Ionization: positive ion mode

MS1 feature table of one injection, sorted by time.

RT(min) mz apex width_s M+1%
13.56 1021.452 1.0e1 5 -
13.57 537.183 3.6e1 6 -
13.57 245.234 8.1e0 4 -
13.58 154.969 2.1e1 14 -
13.59 417.240 6.3e1 8 23
13.59 466.261 4.4e1 5 -
13.59 641.115 1.4e1 10 -
13.59 579.178 1.0e1 6 -
13.60 182.963 3.6e1 7 -
13.60 223.989 3.0e1 13 -
13.60 263.237 2.7e1 12 -
13.60 506.262 2.2e1 3 -
13.60 115.968 2.1e1 4 -
13.60 101.008 1.3e1 4 -
13.61 101.071 1.8e1 7 -
13.61 284.912 1.7e1 4 -
13.61 408.375 1.0e1 3 -
13.62 541.188 4.7e1 9 -
13.62 448.251 3.8e1 3 -
13.63 113.018 3.4e1 4 -
13.63 1022.502 1.0e1 3 -
13.64 115.964 2.4e1 7 -
13.64 421.363 1.0e1 4 -
13.65 313.911 1.5e1 4 -
13.66 270.098 5.3e1 9 -
13.66 290.610 4.0e1 7 -
13.66 271.097 2.6e1 9 31
13.66 624.182 8.1e0 3 -
13.66 336.325 4.5e1 5 -
13.66 182.967 3.6e1 7 -
13.66 607.258 2.8e1 9 -
13.66 377.346 1.0e1 3 -
13.67 417.240 5.6e1 8 -
13.67 223.993 2.7e1 4 -
13.67 101.508 1.2e1 17 -
13.69 466.268 4.5e1 7 -
13.69 443.331 1.8e1 6 -
13.69 138.974 1.5e1 4 -
13.69 256.913 1.2e1 4 -
13.69 291.119 1.2e1 3 -
13.70 336.332 3.5e1 6 -
13.71 101.072 2.3e1 8 -
13.71 512.417 2.1e1 5 -
13.71 641.130 1.1e1 4 -
13.71 117.963 1.1e1 20 -
13.71 795.538 1.0e1 10 -
13.72 524.369 5.4e1 6 -
13.72 125.966 1.0e1 11 -
13.72 182.971 3.8e1 3 -
13.72 165.988 1.8e1 12 -
13.72 142.989 1.7e1 8 -
13.72 140.956 1.3e1 7 -
13.72 335.269 1.0e1 3 -
13.72 517.364 8.1e0 7 -
13.73 534.276 1.0e1 5 -
13.74 110.018 2.8e1 24 -
13.74 291.606 2.0e1 5 -
13.74 114.015 9.4e0 4 -
13.75 113.015 3.3e1 26 -
13.75 263.240 2.3e1 3 -
13.75 399.309 1.2e1 5 -
13.76 186.982 3.6e1 6 -
13.76 457.240 9.1e0 3 -
13.76 591.092 9.1e0 5 -
13.77 429.321 2.3e1 3 -
13.77 525.366 1.3e1 3 -
13.77 751.509 1.2e1 12 -
13.78 336.332 3.3e1 3 -
13.78 145.957 2.4e1 11 -
13.79 417.245 4.4e1 6 -
13.79 422.391 1.4e1 6 -
13.79 277.214 1.2e1 5 -
13.80 184.989 6.2e1 10 -
13.80 337.284 4.7e1 3 -
13.80 286.911 1.2e1 6 -
13.81 138.983 8.1e0 6 -
13.82 140.995 4.3e1 28 -
13.82 100.011 2.3e1 3 -
13.82 280.267 1.6e1 4 -
13.83 158.960 2.3e1 7 -
13.83 525.376 1.3e1 4 -
13.83 243.884 3.8e1 6 -
13.83 115.964 2.8e1 2 -
13.83 142.994 2.2e1 6 -
13.83 183.961 9.1e0 5 -
13.83 781.394 8.5e0 4 -
13.84 394.353 1.7e1 7 -
13.86 614.469 1.0e1 4 -
13.86 178.992 8.1e0 3 -
13.87 182.966 5.2e1 10 -
13.88 144.983 1.9e1 10 -
13.88 280.269 1.3e1 5 -
13.88 270.590 8.2e0 4 -
13.88 109.517 8.1e0 7 -
13.89 113.015 3.7e1 43 -
13.90 186.974 4.1e1 5 -
13.90 639.141 1.6e1 6 -
13.91 482.412 1.4e1 5 -
13.92 223.989 3.2e1 17 -
13.92 241.885 2.2e1 8 -
13.93 156.989 1.4e1 4 -
13.94 536.182 2.3e1 4 -
13.94 128.954 8.1e0 3 -
13.96 435.251 1.2e1 4 -
13.97 364.339 1.2e1 4 -
13.97 540.685 1.1e1 5 -
13.98 917.510 1.1e1 9 -
13.99 658.504 1.7e1 3 -
13.99 639.116 3.3e1 14 -
13.99 142.989 2.1e1 8 -
14.00 536.185 3.1e1 6 -
14.00 337.280 2.7e1 9 -
14.00 115.966 2.2e1 17 -
14.00 117.962 1.3e1 3 -
14.01 687.122 1.5e1 3 -
14.02 271.094 6.1e1 8 -
14.02 312.263 4.3e1 10 -
14.02 145.956 2.0e1 5 -
14.02 640.120 1.2e1 9 -
14.02 509.414 1.0e1 5 -
14.03 263.242 1.9e1 11 -
14.03 1020.438 1.1e1 4 -
14.04 291.606 2.3e1 4 -
14.04 128.956 1.1e1 6 -
14.05 578.190 3.8e1 5 -
14.05 101.073 2.3e1 6 -
14.05 469.132 1.3e1 5 -
14.05 540.191 6.1e1 26 -
14.05 143.958 5.4e1 6 -
14.05 511.227 3.4e1 4 -
14.06 140.995 4.0e1 22 -
14.06 966.541 3.4e1 4 -
14.06 337.271 3.3e1 5 -
14.06 613.216 1.5e1 7 -
14.07 182.965 3.8e1 7 -
14.07 539.689 1.3e1 8 -
14.08 352.322 5.9e1 5 -
14.08 1023.471 2.1e1 6 -
14.09 503.235 1.4e1 6 -
14.09 353.317 1.3e1 7 -
14.09 138.976 8.4e0 4 -
14.10 578.204 4.6e1 6 40
14.10 261.225 2.8e1 3 -
14.10 313.907 9.1e0 4 -
14.10 115.966 2.2e1 17 -
14.10 101.069 1.9e1 10 -
14.10 687.125 1.5e1 6 -
14.11 243.890 3.1e1 9 -
14.11 511.732 2.7e1 4 -
14.11 948.514 1.2e1 4 -
14.12 145.957 2.0e1 4 -
14.12 795.550 9.5e0 7 -
14.13 537.192 4.4e1 7 -
14.13 270.598 4.0e1 29 -
14.13 1021.453 3.9e1 9 -
14.13 542.190 3.5e1 7 -
14.13 243.885 3.4e1 3 -
14.13 158.967 2.1e1 8 -
14.13 702.530 1.9e1 6 -
14.13 817.415 1.5e1 3 -
14.14 966.531 4.1e1 7 -
14.14 269.095 2.8e1 4 -
14.14 101.009 1.5e1 11 -
14.14 123.118 1.1e1 4 -
14.15 506.256 4.2e1 7 -
14.15 511.225 3.8e1 4 -
14.15 685.116 2.6e1 10 -
14.15 570.459 2.0e1 3 -
14.15 987.539 1.8e1 4 -
14.16 235.172 1.2e1 6 -
14.16 537.180 4.5e1 4 -
14.16 186.979 3.0e1 7 -
14.16 302.982 2.7e1 4 -
14.16 536.196 2.7e1 4 -
14.16 1023.457 2.6e1 3 -
14.16 580.213 2.1e1 3 -
14.17 142.988 1.3e1 7 -
14.17 185.988 1.0e1 3 -
14.18 352.320 4.9e1 4 -
14.18 261.219 2.5e1 5 -
14.19 526.426 2.3e1 3 -
14.19 110.020 2.0e1 3 -
14.20 280.239 6.4e1 5 -
14.20 711.470 3.9e1 9 -
14.20 302.976 3.7e1 3 -
14.20 502.228 3.6e1 11 -
14.20 156.991 1.1e1 7 -
14.20 109.101 1.1e1 5 -
14.20 729.496 1.0e1 2 -
14.21 579.192 1.8e1 5 -
14.21 756.534 1.7e1 8 -
14.21 433.250 1.5e1 2 -
14.21 733.449 5.1e1 3 -
14.21 143.958 4.2e1 6 -
14.21 337.274 2.6e1 5 -
14.21 512.231 2.4e1 8 -
14.21 641.120 2.4e1 5 -
14.21 241.894 1.6e1 5 -
14.21 756.521 1.4e1 4 -
14.22 290.610 5.7e1 38 -
14.22 537.194 5.3e1 6 -
14.23 531.404 6.3e1 9 -
14.23 182.962 3.9e1 5 -
14.23 536.194 2.8e1 4 -
14.23 101.072 2.7e1 6 -
14.23 352.327 2.6e1 4 -
14.23 422.391 1.4e1 3 -
14.24 223.988 2.8e1 11 -
14.24 987.496 1.7e1 4 -
14.24 435.262 9.1e0 3 -
14.25 967.547 4.8e1 14 -
14.25 485.280 4.6e1 5 29
14.25 599.404 3.1e1 6 -
14.25 549.422 3.0e1 6 -
14.25 512.240 2.9e1 6 -
14.25 241.894 1.6e1 5 -
14.25 138.980 1.4e1 6 -
14.26 639.126 3.9e1 4 -
14.26 617.416 3.4e1 4 -
14.26 532.406 2.8e1 7 -
14.26 417.246 1.8e1 5 -
14.26 1024.432 1.7e1 8 -
14.26 1020.446 9.1e0 4 -
14.26 338.349 9.1e0 6 -
14.27 302.983 4.2e1 7 -
14.27 634.424 3.0e1 4 -
14.27 511.235 2.5e1 7 -
14.27 969.539 1.6e1 3 -
14.27 101.506 9.1e0 5 -
14.27 990.499 8.1e0 4 -
14.28 633.412 4.2e1 8 -
14.28 543.188 3.4e1 11 -
14.28 536.185 2.9e1 12 -
14.28 487.353 2.2e1 9 -
14.28 422.382 1.6e1 6 -
14.28 142.993 1.4e1 6 -
14.28 113.968 1.3e1 4 -
14.28 613.216 1.3e1 5 -
14.29 512.234 3.0e1 6 -
14.29 1023.466 2.8e1 4 -
14.29 503.224 1.5e1 3 -
14.30 542.201 3.8e1 4 -
14.30 1022.437 1.8e1 5 -
14.31 223.988 2.8e1 3 -
14.31 733.451 2.1e1 4 -
14.31 263.241 1.9e1 5 -
14.32 449.259 5.8e1 9 -
14.32 578.192 3.1e1 9 48
14.32 468.283 2.8e1 9 -
14.33 507.268 6.0e1 4 -
14.33 102.130 1.1e1 6 -
14.33 224.997 8.1e0 4 -
14.34 537.185 3.7e1 7 -
14.34 291.613 3.1e1 7 -
14.34 1021.458 2.5e1 3 -
14.34 580.219 2.2e1 3 -
14.34 158.964 1.8e1 7 -
14.34 337.274 1.7e1 3 -
14.34 113.967 1.6e1 6 -
14.34 377.320 1.6e1 4 -
14.34 484.261 1.5e1 4 -
14.34 272.098 1.3e1 5 -
14.35 314.276 6.1e1 18 -
14.35 101.072 2.3e1 6 -
14.35 528.332 1.4e1 6 -
14.35 541.689 1.2e1 4 -
14.35 138.982 9.1e0 3 -
14.36 639.115 2.8e1 12 -
14.36 443.329 2.0e1 4 -
14.36 355.288 1.7e1 4 -
14.36 711.194 1.3e1 8 -
14.37 543.201 3.8e1 12 -
14.37 1022.477 1.2e1 3 -
14.37 101.006 1.0e1 4 -
14.38 302.975 5.3e1 5 -
14.38 110.019 2.4e1 19 -
14.39 182.966 4.4e1 10 -
14.39 243.888 3.5e1 6 -
14.39 968.555 2.4e1 19 -
14.39 685.109 2.0e1 8 -
14.39 511.224 1.8e1 5 -
14.39 364.353 1.2e1 4 -
14.39 101.011 1.0e1 10 -
14.39 502.722 8.3e0 4 -
14.40 1021.438 2.6e1 3 -
14.40 536.191 2.0e1 4 -
14.41 484.280 2.7e1 3 -
14.41 641.120 2.4e1 7 -
14.41 100.013 2.3e1 25 -
14.41 619.118 1.0e1 6 -
14.42 302.980 5.2e1 16 -
14.42 967.537 4.8e1 8 -
14.42 538.198 2.0e1 9 -
14.42 156.987 1.5e1 8 -
14.43 966.543 2.4e1 13 -
14.43 686.107 1.0e1 3 -
14.43 507.273 5.9e1 5 -
14.43 466.408 2.1e1 5 -
14.43 101.074 2.0e1 4 -
14.43 613.214 1.3e1 6 -
14.44 639.127 2.7e1 4 -
14.44 300.973 1.0e1 5 -
14.45 537.186 3.5e1 4 -
14.45 1023.476 3.0e1 7 -
14.46 145.957 2.6e1 4 -
14.46 115.964 2.5e1 18 -
14.46 989.541 1.4e1 6 -
14.46 566.561 8.2e0 4 -
14.47 312.260 3.1e1 12 -
14.47 512.223 3.0e1 2 -
14.47 1023.452 2.9e1 4 45
14.47 102.126 1.1e1 6 -
14.47 949.530 8.7e0 7 -
14.48 367.188 2.8e1 5 -
14.48 1022.458 1.6e1 8 -
14.48 642.115 1.4e1 5 -
14.48 570.468 1.2e1 5 -
14.49 449.261 6.0e1 13 -
14.49 433.232 1.8e1 4 -
14.49 452.404 1.9e1 11 -
14.49 304.974 1.8e1 3 -
14.49 990.525 1.2e1 3 -
14.49 239.235 8.1e0 4 -
14.50 781.310 1.0e1 6 -
14.51 968.565 1.8e1 4 -
14.52 243.884 4.2e1 9 -
14.52 113.018 2.9e1 5 -
14.52 117.959 1.0e1 10 -
14.53 485.287 5.1e1 12 24
14.53 543.190 3.9e1 4 25
14.53 578.193 2.4e1 4 -
14.54 687.125 2.4e1 14 -
14.54 507.265 5.6e1 18 -
14.54 143.959 4.7e1 8 -
14.54 537.195 3.5e1 14 -
14.54 542.194 3.3e1 8 -
14.54 284.914 2.5e1 10 -
14.54 269.098 1.9e1 3 -
14.54 165.992 1.5e1 7 -
14.54 581.218 9.3e0 4 -
14.54 391.213 9.1e0 4 -
14.55 540.699 1.3e1 5 -
14.55 494.471 1.1e1 3 -
14.56 540.195 5.3e1 14 -
14.56 543.200 3.8e1 8 -
14.56 270.596 3.3e1 5 -
14.56 510.227 8.1e0 4 -
14.57 137.965 1.0e1 4 -
14.58 243.888 4.9e1 6 -
14.58 965.537 4.8e1 12 -
14.58 314.282 3.8e1 7 -
14.58 639.116 3.3e1 8 -
14.58 502.223 2.6e1 4 -
14.58 484.280 1.6e1 3 -
14.59 511.226 2.5e1 12 -
14.59 539.695 1.2e1 3 -
14.60 145.957 2.9e1 11 -
14.60 241.886 2.3e1 8 -
14.60 552.568 1.1e1 4 -
14.60 632.612 8.1e0 3 -
14.60 967.556 3.8e1 10 -
14.60 223.988 3.4e1 14 -
14.60 312.269 3.3e1 7 -
14.60 988.539 9.1e0 5 -
14.61 271.096 5.9e1 22 -
14.61 1023.454 2.6e1 9 77
14.61 987.512 1.9e1 5 -
14.61 582.245 1.3e1 4 -
14.61 487.352 1.1e1 3 -
14.62 628.482 1.1e1 3 -
14.62 1121.364 9.1e0 5 -
14.63 290.611 4.9e1 12 -
14.63 141.960 2.6e1 6 -
14.63 606.600 1.0e1 3 -
14.64 654.337 5.0e1 7 -
14.64 271.092 4.6e1 5 -
14.64 506.250 4.3e1 8 -
14.64 966.505 2.1e1 6 -
14.64 564.544 9.1e0 4 -
14.65 682.386 2.3e1 6 -
14.65 584.484 2.0e1 5 -
14.65 367.624 1.6e1 4 -
14.65 244.887 1.0e1 5 -
14.65 506.265 3.6e1 6 -
14.65 469.115 9.1e0 3 -
14.65 580.606 9.1e0 6 -
14.67 685.112 2.7e1 6 -
14.67 668.348 1.7e1 6 -
14.67 494.468 1.4e1 7 -
14.67 538.526 1.2e1 7 -
14.68 101.071 3.2e1 18 -
14.69 542.208 3.9e1 3 -
14.69 270.599 2.5e1 5 -
14.69 100.008 1.2e1 3 -
14.69 620.594 1.1e1 5 -
14.70 302.981 3.7e1 3 -
14.70 165.989 1.5e1 6 -
14.70 388.142 1.4e1 5 -
14.70 927.237 1.0e1 7 -
14.71 449.262 4.5e1 18 -
